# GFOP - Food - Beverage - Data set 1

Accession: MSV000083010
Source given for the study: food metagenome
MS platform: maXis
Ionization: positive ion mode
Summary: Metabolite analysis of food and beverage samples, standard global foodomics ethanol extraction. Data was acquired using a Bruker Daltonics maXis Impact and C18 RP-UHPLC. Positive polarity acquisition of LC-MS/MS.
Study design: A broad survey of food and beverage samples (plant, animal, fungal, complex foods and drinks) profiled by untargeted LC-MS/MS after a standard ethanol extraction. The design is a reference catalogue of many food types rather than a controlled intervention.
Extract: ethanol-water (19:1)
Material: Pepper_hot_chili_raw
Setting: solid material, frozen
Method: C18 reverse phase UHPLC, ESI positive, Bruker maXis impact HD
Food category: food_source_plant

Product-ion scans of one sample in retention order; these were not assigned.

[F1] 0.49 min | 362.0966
[85.030, 9]
[97.030, 7]
[127.038, 22]
[145.048, 15]
[170.995, 6]
[185.041, 29]
[189.005, 5]
[191.040, 9]
[203.052, 100]
[219.016, 5]

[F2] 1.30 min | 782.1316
[144.079, 100]
[145.082, 11]
[161.107, 28]
[162.110, 4]
[622.030, 24]
[623.031, 4]

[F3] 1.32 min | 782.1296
[144.080, 100]
[145.083, 15]
[161.106, 32]
[622.029, 23]
[623.031, 3]

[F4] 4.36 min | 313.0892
[92.049, 6]
[108.043, 34]
[109.047, 3]
[127.050, 4]
[154.059, 14]
[155.067, 6]
[156.012, 35]
[156.076, 100]
[157.077, 7]
[173.057, 10]
[218.024, 6]
[245.104, 12]
[311.080, 21]

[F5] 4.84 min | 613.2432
[85.029, 9]
[109.101, 4]
[121.101, 5]
[127.037, 5]
[129.053, 9]
[135.114, 5]
[145.048, 4]
[147.116, 5]
[149.130, 7]
[159.118, 3]
[161.132, 5]
[175.148, 5]
[189.162, 3]
[201.005, 8]
[203.177, 5]
[215.182, 4]
[219.015, 12]
[237.029, 12]
[261.026, 61]
[262.028, 5]
[271.239, 11]
[279.038, 100]
[280.040, 8]
[297.047, 4]
[303.039, 4]
[321.049, 37]
[322.050, 3]
[335.065, 19]
[347.026, 6]
[363.055, 4]
[389.039, 33]
[390.038, 4]
[407.048, 13]
[407.089, 3]
[467.069, 14]
[489.247, 9]

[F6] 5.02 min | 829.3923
[120.079, 6]
[146.058, 7]
[250.154, 100]
[251.158, 15]
[293.128, 6]
[309.121, 3]
[310.190, 13]
[312.206, 4]
[338.184, 15]
[339.191, 3]
[356.197, 16]
[357.199, 4]
[474.201, 6]
[475.205, 3]
[723.348, 10]
[724.354, 4]
[829.394, 40]

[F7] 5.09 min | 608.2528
[85.028, 11]
[121.100, 8]
[129.052, 6]
[133.099, 5]
[149.132, 5]
[175.150, 5]
[185.016, 4]
[201.005, 15]
[201.159, 5]
[219.016, 15]
[237.027, 14]
[261.027, 54]
[271.244, 7]
[279.037, 100]
[280.039, 12]
[281.041, 4]
[303.039, 4]
[321.047, 33]
[335.063, 18]
[347.028, 5]
[389.039, 26]
[407.044, 9]
[449.090, 4]
[467.065, 12]
[489.252, 15]
[490.253, 9]

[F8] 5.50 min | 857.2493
[85.030, 6]
[105.019, 48]
[109.028, 11]
[127.040, 75]
[145.050, 78]
[147.028, 6]
[159.028, 10]
[177.040, 6]
[189.040, 6]
[195.032, 3]
[213.042, 23]
[231.051, 78]
[232.055, 10]
[249.062, 100]
[250.066, 11]
[253.067, 9]
[271.083, 4]
[273.062, 28]
[274.068, 4]
[315.075, 8]
[339.075, 10]
[357.087, 10]
[375.097, 15]
[393.106, 17]
[411.120, 19]
[425.073, 5]
[443.082, 8]
[461.093, 14]
[479.107, 16]
[480.116, 4]
[497.123, 10]

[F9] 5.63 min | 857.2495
[85.029, 6]
[97.031, 5]
[105.018, 53]
[109.028, 8]
[127.039, 53]
[145.050, 66]
[146.055, 8]
[159.034, 7]
[189.039, 12]
[213.041, 23]
[214.043, 6]
[231.053, 84]
[232.055, 7]
[249.063, 100]
[250.066, 9]
[253.075, 6]
[271.083, 5]
[273.062, 26]
[339.078, 7]
[357.077, 9]
[375.092, 8]
[393.106, 10]
[411.118, 15]
[461.097, 12]
[479.108, 14]
[483.050, 5]
[497.115, 7]

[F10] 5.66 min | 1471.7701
[105.019, 8]
[119.086, 8]
[129.054, 16]
[135.116, 13]
[145.050, 9]
[147.117, 15]
[149.131, 11]
[159.117, 10]
[161.137, 8]
[165.093, 11]
[171.118, 7]
[173.131, 8]
[187.147, 11]
[189.166, 13]
[203.179, 7]
[225.075, 14]
[231.051, 11]
[243.088, 11]
[249.059, 10]
[253.193, 8]
[255.209, 13]
[265.192, 8]
[271.244, 17]
[281.192, 8]
[283.208, 18]
[299.201, 12]
[301.218, 20]
[367.232, 8]
[393.246, 12]
[411.256, 30]
[429.268, 100]
[430.270, 22]
[447.278, 65]
[448.283, 22]
[575.327, 19]
[593.340, 11]

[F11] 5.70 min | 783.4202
[493.160, 3]
[637.360, 3]
[783.419, 100]

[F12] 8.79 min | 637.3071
[133.102, 4]
[147.115, 11]
[227.043, 4]
[295.100, 4]
[337.023, 39]
[338.028, 5]
[393.086, 52]
[394.079, 10]
[469.111, 6]
[525.180, 35]
[526.182, 9]
[581.242, 100]
[582.243, 30]
[583.253, 5]
[637.308, 36]
